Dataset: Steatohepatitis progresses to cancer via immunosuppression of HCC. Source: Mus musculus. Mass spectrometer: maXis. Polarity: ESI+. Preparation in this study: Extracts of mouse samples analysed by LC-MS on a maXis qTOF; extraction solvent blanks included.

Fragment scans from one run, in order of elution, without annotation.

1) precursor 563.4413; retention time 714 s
# MZ	I(rel)
83.082	0.04
97.100	0.04
101.070	1.00
102.066	0.04
102.125	0.04
159.122	0.02
203.138	0.03
252.269	0.03
264.270	0.14
279.233	0.05
282.283	0.05
293.245	0.03
321.285	0.03
463.386	0.04
525.459	0.03
529.417	0.03
530.541	0.03
543.479	0.05
544.477	0.03
545.429	0.03
547.483	0.02
548.541	0.12
549.531	0.04
560.409	0.12
560.466	0.03
560.520	0.04
561.414	0.31
561.485	0.32

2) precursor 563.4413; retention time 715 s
# MZ	I(rel)
83.084	0.04
95.087	0.04
101.070	1.00
135.114	0.04
143.088	0.04
149.134	0.05
173.130	0.03
223.167	0.04
245.225	0.04
264.269	0.21
265.277	0.10
279.233	0.05
282.278	0.10
283.282	0.03
300.291	0.04
318.234	0.03
463.382	0.06
543.478	0.07
544.483	0.03
545.495	0.04
548.536	0.07
549.533	0.04
560.347	0.04
560.403	0.10
560.489	0.04
560.516	0.04
561.416	0.40
561.485	0.33

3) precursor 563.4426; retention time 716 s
# MZ	I(rel)
81.068	0.03
98.104	0.04
101.070	1.00
102.072	0.05
102.124	0.04
127.080	0.04
143.074	0.03
149.131	0.04
175.148	0.03
205.160	0.03
231.170	0.03
252.273	0.04
264.269	0.18
265.277	0.07
277.219	0.05
282.281	0.05
463.378	0.03
527.491	0.03
543.481	0.05
544.484	0.03
548.544	0.12
549.461	0.04
549.534	0.04
560.402	0.10
560.468	0.06
560.504	0.05
561.416	0.40
561.489	0.32

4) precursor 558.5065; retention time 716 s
# MZ	I(rel)
101.071	0.23
121.104	0.09
122.104	0.10
131.086	0.09
145.099	0.08
173.137	0.10
185.132	0.12
189.163	0.09
191.178	0.10
235.138	0.08
249.260	0.09
251.092	0.13
265.254	0.09
278.251	0.12
279.224	0.15
279.256	0.10
282.283	0.10
300.293	0.12
330.995	0.09
475.378	0.09
501.403	0.13
504.475	0.10
540.504	0.21
541.504	0.23
543.466	0.09
555.397	0.10
555.573	0.09
558.508	1.00

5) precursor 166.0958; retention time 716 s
# MZ	I(rel)
120.080	0.11
124.067	0.13
124.086	0.27
125.070	0.07
125.087	0.09
138.981	0.13
139.115	0.06
150.134	0.06
166.099	1.00

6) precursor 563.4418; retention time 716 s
# MZ	I(rel)
101.070	1.00
102.074	0.10
109.102	0.03
121.103	0.03
135.114	0.03
151.112	0.03
237.188	0.03
264.269	0.14
282.280	0.04
292.306	0.03
432.348	0.03
449.369	0.05
463.385	0.03
525.456	0.03
527.488	0.03
531.436	0.03
542.496	0.03
543.488	0.08
544.480	0.03
545.418	0.03
545.488	0.04
548.540	0.19
549.545	0.07
560.326	0.03
560.402	0.12
560.482	0.12
561.413	0.35
561.488	0.49

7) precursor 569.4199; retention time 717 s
# MZ	I(rel)
90.053	0.05
104.106	0.05
189.125	0.06
191.104	0.06
218.192	0.10
233.150	0.07
243.207	0.07
252.275	0.08
264.268	0.39
265.273	0.19
272.198	0.07
282.270	0.06
298.217	0.06
302.304	0.06
358.286	0.05
360.292	0.08
371.098	0.06
491.431	0.06
542.497	0.11
543.501	0.06
548.476	0.07
548.541	0.38
549.439	0.08
549.539	0.21
566.489	0.06
567.405	0.43
567.511	0.06
569.418	1.00

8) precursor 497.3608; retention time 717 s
# MZ	I(rel)
85.028	0.03
93.067	0.04
95.081	0.03
123.113	0.04
131.085	0.04
141.069	0.03
187.041	0.03
197.118	0.03
218.098	0.04
218.123	0.03
245.156	0.03
279.226	0.04
282.280	0.06
300.291	0.07
302.219	0.05
303.230	0.03
309.823	0.03
429.342	0.04
431.273	0.04
433.357	0.03
434.456	0.03
436.316	0.03
449.354	0.03
455.270	0.04
494.516	0.04
495.342	0.04
495.403	0.03
497.361	1.00

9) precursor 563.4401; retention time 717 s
# MZ	I(rel)
95.086	0.05
101.070	1.00
102.127	0.04
111.081	0.04
117.095	0.04
165.168	0.04
173.130	0.04
197.152	0.04
252.269	0.04
264.272	0.25
279.234	0.10
282.287	0.07
307.262	0.08
463.369	0.04
463.393	0.04
478.401	0.04
503.407	0.06
514.470	0.04
529.426	0.06
543.474	0.12
545.500	0.05
548.540	0.30
549.541	0.13
560.402	0.24
560.472	0.17
560.531	0.06
561.415	0.57
561.487	0.69

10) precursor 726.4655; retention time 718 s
# MZ	I(rel)
184.073	0.13
439.202	0.02
495.263	0.04
496.267	0.02
607.393	0.03
663.460	0.06
664.458	0.04
665.466	0.03
685.436	1.00
686.440	0.53
687.447	0.05
688.445	0.02

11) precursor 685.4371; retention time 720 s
# MZ	I(rel)
123.114	0.01
184.075	0.04
384.147	0.01
553.335	0.01
589.482	0.01
605.523	0.01
609.393	0.01
664.452	0.01
665.467	0.02
682.556	0.01
683.514	0.06
685.436	1.00

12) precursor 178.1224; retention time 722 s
# MZ	I(rel)
79.054	0.07
119.048	0.14
126.968	0.06
135.926	0.04
151.084	0.08
163.095	0.09
178.121	1.00
